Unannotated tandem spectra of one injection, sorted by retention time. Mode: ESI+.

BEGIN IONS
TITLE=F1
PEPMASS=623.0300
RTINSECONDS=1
540.0052 100
623.0320 92
477.9887 40
558.0139 36
475.9924 24
393.9702 20
455.9875 19
415.9697 15
413.9763 14
541.0052 12
331.9513 11
289.9422 9
351.9616 8
457.9840 7
373.9614 6
478.9852 5
395.9672 5
329.9616 5
END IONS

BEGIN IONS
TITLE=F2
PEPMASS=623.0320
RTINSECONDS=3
540.0061 100
623.0314 90
477.9889 38
558.0164 33
475.9937 27
393.9704 22
455.9841 20
413.9783 15
415.9705 14
331.9514 13
540.9993 11
351.9596 8
289.9448 8
353.9549 8
478.9856 7
457.9827 6
287.9470 6
290.9254 5
END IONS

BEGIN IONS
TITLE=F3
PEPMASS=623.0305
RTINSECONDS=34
540.0074 100
623.0314 76
477.9865 38
558.0188 32
393.9725 25
475.9900 22
415.9723 20
455.9893 19
413.9725 13
541.0151 12
351.9631 11
331.9542 11
289.9424 8
287.9478 7
353.9557 7
395.9678 5
457.9788 5
373.9688 5
END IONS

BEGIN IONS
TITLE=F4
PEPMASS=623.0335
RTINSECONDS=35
540.0071 100
623.0319 93
477.9892 43
558.0150 36
393.9695 29
475.9921 24
455.9873 20
413.9740 17
331.9514 14
541.0073 13
415.9702 12
351.9606 10
457.9843 8
477.9348 8
478.9958 6
353.9521 6
289.9374 6
333.9516 5
END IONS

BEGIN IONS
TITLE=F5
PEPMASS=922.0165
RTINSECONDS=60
922.0127 100
716.0362 7
271.0856 6
622.0735 6
751.6137 5
564.1215 5
344.0106 5
390.0304 5
565.2624 5
595.6477 5
540.6986 5
615.0526 5
875.1434 5
END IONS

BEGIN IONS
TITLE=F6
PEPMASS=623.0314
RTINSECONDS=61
540.0049 100
623.0295 91
477.9893 38
558.0185 32
475.9931 25
393.9684 25
455.9869 22
413.9761 19
415.9706 17
331.9545 15
541.0126 11
351.9620 11
289.9417 8
457.9781 8
287.9470 7
290.9278 6
559.0268 5
478.9926 5
END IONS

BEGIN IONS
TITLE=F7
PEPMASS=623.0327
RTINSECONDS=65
540.0052 100
623.0311 94
477.9879 44
558.0154 32
393.9680 23
475.9921 21
455.9864 20
413.9722 17
541.0074 14
415.9722 14
331.9541 10
289.9473 9
351.9597 9
353.9599 7
287.9500 6
269.9378 5
457.9841 5
478.9847 5
END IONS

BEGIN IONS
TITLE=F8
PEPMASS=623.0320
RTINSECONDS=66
540.0059 100
623.0342 82
477.9894 36
558.0193 30
475.9951 23
393.9697 19
455.9881 18
415.9721 15
413.9760 15
541.0126 14
331.9538 12
351.9583 9
289.9402 8
457.9827 7
478.9863 6
287.9452 5
352.9440 5
309.9520 5
END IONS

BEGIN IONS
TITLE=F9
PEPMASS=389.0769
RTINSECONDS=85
242.0485 100
234.0847 57
216.0702 34
389.0795 34
243.0531 32
244.0491 23
166.0515 16
206.0338 14
224.0496 9
327.0782 9
215.1394 8
124.0733 7
327.0540 7
362.0937 7
131.0099 6
363.1008 6
242.1601 6
239.0840 6
END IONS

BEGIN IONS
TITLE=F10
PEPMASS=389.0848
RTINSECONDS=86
242.0514 100
234.0817 53
216.0727 48
389.0836 39
243.0477 19
244.0466 16
235.0853 13
224.0329 13
236.0838 10
162.0394 8
180.0445 8
217.0788 8
206.0516 8
245.0731 7
265.0587 6
188.0405 5
371.0861 5
164.0468 4
END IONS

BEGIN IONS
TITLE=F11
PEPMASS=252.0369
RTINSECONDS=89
216.0730 100
234.0829 91
206.0475 34
235.0829 29
188.0439 28
242.0523 26
232.0759 25
236.0771 18
217.0776 18
214.0549 18
218.0710 13
207.0534 11
170.0700 11
239.0957 10
162.0384 10
216.0313 9
232.0079 8
152.0236 8
END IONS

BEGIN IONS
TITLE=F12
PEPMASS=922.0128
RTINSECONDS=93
922.0168 100
790.0251 8
677.9873 7
806.0008 7
691.0150 5
END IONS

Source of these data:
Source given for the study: animalia
Mass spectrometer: maXis
Preparation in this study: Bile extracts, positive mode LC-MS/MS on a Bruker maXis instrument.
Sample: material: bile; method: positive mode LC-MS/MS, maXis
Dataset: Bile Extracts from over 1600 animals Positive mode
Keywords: Bile Acids, Animals, Bile Salts
Accession: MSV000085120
